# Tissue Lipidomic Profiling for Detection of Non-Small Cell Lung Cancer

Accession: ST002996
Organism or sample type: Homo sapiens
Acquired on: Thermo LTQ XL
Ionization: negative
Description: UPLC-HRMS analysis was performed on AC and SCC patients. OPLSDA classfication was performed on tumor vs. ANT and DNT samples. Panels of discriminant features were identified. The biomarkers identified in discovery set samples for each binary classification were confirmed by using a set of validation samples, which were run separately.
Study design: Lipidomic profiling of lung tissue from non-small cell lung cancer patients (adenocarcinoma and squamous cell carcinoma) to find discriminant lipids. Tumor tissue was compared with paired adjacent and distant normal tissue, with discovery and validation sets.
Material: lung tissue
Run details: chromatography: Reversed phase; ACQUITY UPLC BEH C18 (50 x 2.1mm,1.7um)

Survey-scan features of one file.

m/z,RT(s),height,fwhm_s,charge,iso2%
805.5237,76,9.6e5,9,-,-
815.4722,76,8.9e5,11,-,-
607.4587,76,7.3e5,11,-,-
469.3539,76,7.1e5,9,-,-
515.3740,76,6.9e5,9,-,-
504.3101,76,6.8e5,9,-,-
683.3418,76,6.5e5,11,-,-
689.4043,76,6.2e5,9,-,-
680.4150,76,5.6e5,9,-,-
382.2965,76,5.6e5,14,-,-
857.4831,76,5.6e5,12,-,-
367.2855,76,5.6e5,9,-,-
589.4479,76,5.5e5,11,-,-
614.3471,76,5.3e5,7,-,-
855.4676,76,4.7e5,9,-,-
570.3781,76,4.7e5,7,-,-
795.5031,76,4.6e5,6,-,-
345.2802,76,4.4e5,7,-,-
626.3454,76,4.4e5,12,-,-
578.3471,76,4.3e5,7,-,-
122.0347,76,4.2e5,28,-,-
625.4689,76,4.1e5,9,-,-
550.3521,76,3.9e5,7,-,-
776.4797,76,3.7e5,9,-,-
453.3225,76,3.6e5,18,-,-
495.2758,76,3.5e5,8,-,-
162.0187,76,3.2e5,50,-,-
134.8934,76,3.1e5,17,-,-
797.4633,76,3.1e5,6,-,-
612.3310,76,3.1e5,5,-,-
531.3700,76,3.0e5,5,-,-
836.5014,76,3.0e5,15,-,-
160.0506,76,2.9e5,22,-,-
148.0505,76,2.8e5,44,-,-
171.0303,76,2.6e5,10,-,-
591.3509,76,2.3e5,12,-,-
421.2272,76,1.9e5,16,-,-
622.3367,78,1.1e6,9,1,-
520.4092,78,6.9e5,8,-,-
625.3364,78,6.3e5,8,-,-
723.3726,78,5.6e5,14,-,-
529.3747,78,5.5e5,19,-,-
347.2594,78,5.3e5,12,-,-
867.5045,78,5.1e5,8,-,-
455.3386,78,4.4e5,16,-,-
648.3890,78,3.6e5,9,-,-
739.3684,80,9.5e5,11,1,-
481.3008,80,7.4e5,12,-,-
404.2838,80,6.7e5,8,-,-
773.4625,80,6.6e5,11,-,-
394.3050,80,3.4e5,11,-,-
142.0399,80,3.0e5,44,-,-
136.0140,80,2.9e5,24,-,-
187.0372,80,2.8e5,12,-,-
650.4041,80,2.6e5,21,-,-
438.3004,82,1.1e6,19,1,-
466.2942,82,6.7e5,15,-,-
369.2454,82,6.3e5,7,-,-
472.3645,82,5.2e5,8,-,-
145.0494,82,3.7e5,9,-,-
720.4463,84,6.6e5,8,-,-
121.0394,84,3.1e5,8,-,-
224.8030,86,3.5e5,10,-,-
888.5262,87,2.3e5,6,-,-
157.0509,88,3.5e5,23,-,-
134.0348,88,3.2e5,44,-,-
226.8007,88,2.3e5,5,-,-
409.2625,89,9.8e5,11,-,-
497.3154,89,8.3e5,9,-,-
158.0349,89,4.6e5,21,-,-
389.2465,90,1.3e6,12,-,-
791.4718,90,1.1e6,16,1,-
637.3730,90,1.1e6,16,-,-
352.1954,90,8.7e5,4,-,-
375.2546,90,8.0e5,12,-,-
681.3992,90,7.8e5,11,-,-
518.3256,90,6.6e5,8,-,-
488.3147,90,6.6e5,7,-,-
833.4856,90,6.5e5,16,1,-
469.3541,90,6.3e5,13,-,-
584.3355,90,4.8e5,12,-,-
189.0568,90,4.8e5,9,-,-
354.2475,92,1.3e6,10,-,-
588.3679,92,1.3e6,15,-,-
650.3683,92,1.3e6,20,-,-
560.3363,92,1.3e6,16,1,-
725.3880,92,1.3e6,19,1,-
382.3327,92,1.2e6,10,-,-
793.4878,92,1.1e6,20,1,-
323.2594,92,1.1e6,16,-,-
775.4045,92,1.1e6,21,-,-
319.2281,92,1.0e6,18,-,-
867.5045,92,1.0e6,16,-,-
632.3945,92,1.0e6,12,-,-
605.4428,92,9.9e5,16,-,-
602.3453,92,9.9e5,10,-,-
612.3671,92,9.5e5,10,-,-
763.4045,92,9.5e5,10,-,-
377.2464,92,8.6e5,15,-,-
600.3659,92,8.4e5,15,-,-
594.3424,92,8.3e5,10,-,-
535.3045,92,8.0e5,9,-,-
475.3434,92,7.9e5,9,-,-
835.4964,92,7.8e5,15,-,-
356.2809,92,7.6e5,12,-,-
409.2959,92,6.6e5,15,-,-
739.4045,92,6.6e5,15,-,-
396.2582,92,5.6e5,8,-,-
757.4150,92,5.5e5,22,-,-
823.4764,92,5.4e5,14,-,-
166.0137,92,4.8e5,12,-,-
295.2277,94,1.4e6,14,-,-
341.1260,94,1.3e6,17,-,-
825.4944,94,1.3e6,21,-,-
370.1403,94,1.3e6,19,-,-
479.2831,94,1.3e6,15,-,-
412.3067,94,1.3e6,8,-,-
322.0830,94,1.2e6,73,-,-
409.2738,94,1.2e6,12,-,-
594.3784,94,1.2e6,9,-,-
411.3119,94,1.1e6,14,-,-
613.3357,94,1.1e6,8,-,-
340.2035,94,1.1e6,16,-,-
651.3898,94,1.0e6,12,1,-
636.3893,94,1.0e6,9,-,-
981.5191,94,1.0e6,12,-,-
630.3780,94,9.6e5,15,-,-
423.1027,94,9.6e5,13,-,-
372.2582,94,9.5e5,7,-,-
889.5079,94,9.3e5,13,-,-
459.2945,94,9.1e5,14,-,-
508.3047,94,9.0e5,24,-,-
325.0949,94,8.1e5,23,-,-
154.9975,94,8.1e5,28,-,-
892.5275,94,7.6e5,15,-,-
979.5052,94,7.3e5,14,-,-
676.3852,94,7.2e5,12,-,-
158.9744,94,7.0e5,36,-,-
447.3123,94,6.8e5,12,-,-
846.5173,94,6.6e5,17,-,-
822.5228,94,6.4e5,19,-,-
688.3850,94,6.1e5,13,-,-
765.4204,94,6.0e5,7,-,-
233.0471,94,5.9e5,38,-,-
561.4164,94,5.8e5,17,-,-
654.3782,94,5.8e5,13,-,-
397.2269,94,5.2e5,17,-,-
146.0348,94,5.1e5,201,-,-
115.9194,94,5.0e5,28,-,-
441.3221,94,4.6e5,10,-,-
826.4912,96,1.5e6,18,-,-
485.3851,96,1.4e6,14,-,-
609.4732,96,1.4e6,18,-,-
905.5031,96,1.3e6,10,1,-
227.0767,96,1.2e6,13,-,-
616.3626,96,1.2e6,16,-,-
851.5090,96,1.2e6,22,1,-
500.2787,96,1.2e6,13,-,-
231.9313,96,1.2e6,39,-,-
945.4992,96,1.1e6,15,1,-
849.4944,96,1.1e6,12,1,-
590.3834,96,1.1e6,14,-,-
563.3358,96,1.0e6,10,-,-
539.3361,96,1.0e6,16,-,-
623.3797,96,9.9e5,11,-,-
859.4981,96,9.8e5,15,-,-
309.1743,96,9.6e5,22,-,-
890.5078,96,9.4e5,12,-,-
638.3803,96,9.3e5,13,-,-
611.4892,96,9.3e5,18,-,-
407.2575,96,9.1e5,13,-,-
824.4750,96,8.7e5,16,-,-
690.4008,96,8.5e5,13,-,-
857.4831,96,8.0e5,12,-,-
907.5190,96,8.0e5,15,-,-
353.2005,96,7.8e5,18,-,-
494.3273,96,7.7e5,13,-,-
545.4218,96,7.6e5,15,-,-
505.3542,96,7.5e5,16,-,-
120.0781,96,7.4e5,6,-,-
457.3176,96,7.3e5,11,-,-
660.3888,96,7.3e5,14,-,-
839.4778,96,6.8e5,18,-,-
312.2546,96,6.7e5,14,-,-
423.3121,96,6.7e5,10,-,-
574.3517,96,6.7e5,9,-,-
487.3433,96,6.5e5,14,-,-
564.3322,96,6.4e5,8,-,-
686.4046,96,6.4e5,13,-,-
266.1514,96,5.7e5,17,-,-
297.1533,96,5.6e5,22,-,-
672.3891,96,5.6e5,14,-,-
455.3384,96,5.4e5,16,-,-
603.4269,96,5.3e5,16,-,-
798.4567,96,4.8e5,15,-,-
822.4272,98,1.4e6,7,-,-
604.3627,98,1.4e6,16,-,-
610.3514,98,1.4e6,13,-,-
618.3783,98,1.2e6,13,-,-
163.0602,98,1.2e6,15,-,-
553.4113,98,1.2e6,14,-,-
431.3170,98,1.1e6,17,-,-
469.3904,98,1.1e6,11,-,-
279.0530,98,1.0e6,35,-,-
887.4938,98,1.0e6,13,1,-
716.4148,98,1.0e6,6,-,-
515.3741,98,8.9e5,20,-,-
121.0282,98,8.7e5,327,-,-
782.4629,98,8.2e5,18,-,-
626.3836,98,7.6e5,12,-,-
869.5178,98,7.1e5,16,1,-
467.3384,98,7.1e5,16,-,-
845.5165,98,7.0e5,14,-,-
563.4325,98,6.6e5,19,-,-
551.3957,98,6.3e5,14,-,-
320.0625,98,5.8e5,27,-,-
644.3933,98,5.4e5,15,-,-
381.2316,98,5.3e5,22,-,-
704.4154,98,5.1e5,17,-,-
555.4270,98,5.1e5,9,-,-
961.4949,98,4.9e5,12,-,-
620.3582,98,4.9e5,23,-,-
670.3734,98,4.5e5,17,-,-
295.0842,98,4.5e5,20,-,-
642.3798,98,3.9e5,16,-,-
400.2527,99,1.4e6,11,-,-
784.4785,99,1.3e6,22,-,-
891.5245,99,1.3e6,30,-,-
828.5054,99,1.2e6,18,1,-
399.3268,99,1.1e6,13,-,-
518.3388,99,9.9e5,6,-,-
479.3744,99,8.4e5,15,-,-
452.2778,99,8.2e5,5,-,-
378.3016,99,8.0e5,9,-,-
477.3587,99,7.8e5,17,-,-
614.3457,99,7.0e5,16,-,-
728.4152,99,6.8e5,7,-,-
614.3832,99,6.6e5,13,-,-
684.3889,99,6.4e5,16,-,-
606.3779,99,6.0e5,21,-,-
255.2329,99,5.2e5,7,-,-
628.3988,99,5.2e5,9,-,-
666.5373,101,1.0e6,9,-,-
759.4831,101,1.0e6,9,-,-
628.3621,101,9.9e5,9,-,-
810.4935,101,9.7e5,28,-,-
815.4357,101,9.6e5,7,-,-
634.3728,101,9.5e5,15,-,-
874.5086,101,8.3e5,13,-,-
337.2057,101,7.7e5,18,-,-
808.4787,101,7.6e5,23,-,-
242.1760,101,7.4e5,17,-,-
590.3467,101,7.1e5,15,-,-
470.2808,101,7.0e5,13,-,-
656.3942,101,6.9e5,11,-,-
610.4773,101,6.6e5,17,-,-
860.4980,101,6.5e5,16,-,-
587.4320,101,6.5e5,20,-,-
668.3937,101,6.0e5,11,-,-
265.0565,101,4.7e5,21,-,-
430.3329,102,1.4e6,8,-,-
409.3327,102,1.1e6,17,-,-
441.3589,102,9.6e5,15,-,-
513.4159,102,8.5e5,11,-,-
552.3672,102,8.3e5,8,-,-
207.0674,102,7.5e5,17,-,-
531.3692,102,7.4e5,8,-,-
391.2988,102,6.5e5,8,-,-
605.3664,102,5.6e5,17,-,-
134.0347,102,5.5e5,31,-,-
689.4095,102,4.9e5,8,-,-
163.0251,102,4.7e5,25,-,-
449.2697,102,4.5e5,13,-,-
471.3483,103,1.2e6,17,1,-
521.4216,103,9.4e5,19,-,-
119.0238,103,7.0e5,72,-,-
453.3037,103,6.3e5,14,-,-
459.3484,103,5.2e5,14,-,-
160.0506,103,2.8e5,40,-,-
384.3117,105,1.4e6,9,-,-
380.3171,107,1.3e6,9,-,-
116.0704,107,2.6e5,21,-,-
554.3831,109,9.3e5,10,1,-
325.2751,109,3.5e5,13,-,-
143.0352,109,2.6e5,19,-,-
250.0820,109,2.3e5,19,-,-
823.5336,109,2.0e5,7,-,-
351.0742,109,2.0e5,22,-,-
785.4991,111,1.4e6,15,-,-
351.1865,111,9.4e5,7,-,-
428.3169,111,8.4e5,8,1,-
305.2486,111,4.8e5,8,-,-
872.5316,111,4.6e5,19,1,-
552.3315,111,4.5e5,11,-,-
393.2685,111,3.1e5,6,-,-
230.0350,111,3.1e5,16,-,-
646.3940,111,2.6e5,7,-,-
540.3316,111,2.5e5,16,-,-
162.0299,111,2.3e5,22,-,-
611.1452,111,2.1e5,17,-,-
580.3670,111,1.9e5,13,-,-
353.1837,112,5.1e5,7,-,-
806.4311,112,4.5e5,13,1,-
148.0426,112,3.9e5,33,-,-
958.9283,112,3.7e5,9,-,-
389.1600,112,2.7e5,5,-,-
562.2918,112,2.0e5,7,-,-
151.0250,112,1.8e5,14,-,-
163.0139,112,1.6e5,14,-,-
176.0457,113,1.8e5,14,-,-
232.0348,113,1.8e5,12,-,-
368.3171,114,8.2e5,10,-,-
596.2588,114,2.3e5,9,-,-
494.3257,114,1.9e5,9,-,-
175.0611,114,1.7e5,14,-,-
150.0298,114,1.7e5,13,-,-
106.0397,114,1.6e5,13,-,-
158.0813,114,1.6e5,13,-,-
184.0619,114,1.2e5,11,-,-
191.0100,114,1.1e5,13,-,-
722.4622,116,3.8e5,12,-,-
165.0185,116,1.8e5,9,-,-
188.0454,116,1.7e5,16,-,-
159.0664,116,1.5e5,12,-,-
470.3313,118,5.5e5,18,1,-
397.2765,118,3.8e5,11,-,-
439.3792,118,3.4e5,10,-,-
493.2997,118,2.7e5,9,-,-
499.3647,118,2.6e5,10,-,-
160.0142,118,1.6e5,13,-,-
489.3238,120,6.5e5,11,-,-
558.3652,120,4.8e5,11,-,-
532.3494,120,3.7e5,11,-,-
874.5468,120,3.6e5,44,-,-
459.3137,120,1.5e5,9,-,-
145.0608,120,1.4e5,10,-,-
249.0420,120,1.3e5,7,-,-
118.0034,122,2.2e5,21,-,-
156.0556,122,2.0e5,9,-,-
144.0556,122,1.9e5,16,-,-
183.0667,122,1.4e5,13,-,-
410.2965,123,3.5e5,6,-,-
142.0399,123,3.1e5,26,-,-
136.8619,123,1.8e5,14,-,-
123.0187,123,1.2e5,14,-,-
225.0124,125,3.7e5,38,-,-
511.3047,126,1.1e6,13,-,-
523.3101,126,3.4e5,15,-,-
394.3326,127,9.6e5,10,1,-
437.3063,127,8.5e5,12,-,-
817.4851,127,5.8e5,15,-,-
463.2886,127,4.8e5,12,-,-
863.4939,127,4.3e5,10,-,-
437.2685,127,4.0e5,7,-,-
913.5109,127,3.9e5,8,-,-
930.5062,127,2.4e5,8,-,-
827.5090,129,1.2e6,22,-,-
507.3148,129,1.1e6,12,1,-
851.5090,129,1.1e6,10,1,-
809.4995,129,1.0e6,16,-,-
413.3078,129,9.5e5,8,-,-
386.2737,129,8.9e5,11,-,-
369.3012,129,8.9e5,11,-,-
826.4910,129,8.8e5,14,-,-
354.3016,129,8.1e5,15,1,-
833.4988,129,7.8e5,20,1,-
819.5020,129,7.5e5,13,-,-
821.5181,129,7.0e5,12,1,-
853.5243,129,7.0e5,14,1,-
297.2435,129,6.9e5,11,-,-
814.4887,129,6.8e5,8,-,-
327.2542,129,6.6e5,10,-,-
825.4927,129,6.5e5,13,-,-
815.4729,129,5.1e5,11,1,-
589.3740,129,5.0e5,6,-,-
800.4763,129,5.0e5,10,-,-
151.0601,129,4.8e5,247,-,-
490.3304,129,4.8e5,10,-,-
816.5054,129,4.6e5,8,-,-
842.4864,129,4.5e5,11,-,-
864.4987,129,4.4e5,6,-,-
883.5152,129,3.8e5,11,-,-
380.2267,129,3.8e5,9,-,-
167.0354,129,2.9e5,26,-,-
788.4737,129,2.7e5,9,-,-
607.3854,129,2.6e5,6,-,-
384.2581,130,1.4e6,10,1,-
447.2883,130,1.4e6,7,1,17
255.2328,130,1.4e6,16,1,-
439.3432,130,1.2e6,10,1,-
311.1689,130,1.1e6,22,-,-
409.3325,130,9.3e5,10,-,-
356.2632,130,9.1e5,10,-,-
473.3043,130,8.5e5,9,-,-
590.3831,130,7.0e5,9,-,-
757.4672,130,6.9e5,14,1,-
479.3745,130,6.9e5,10,-,-
844.5009,130,6.9e5,17,1,-
407.3168,130,6.5e5,10,-,-
486.3956,130,6.4e5,7,-,-
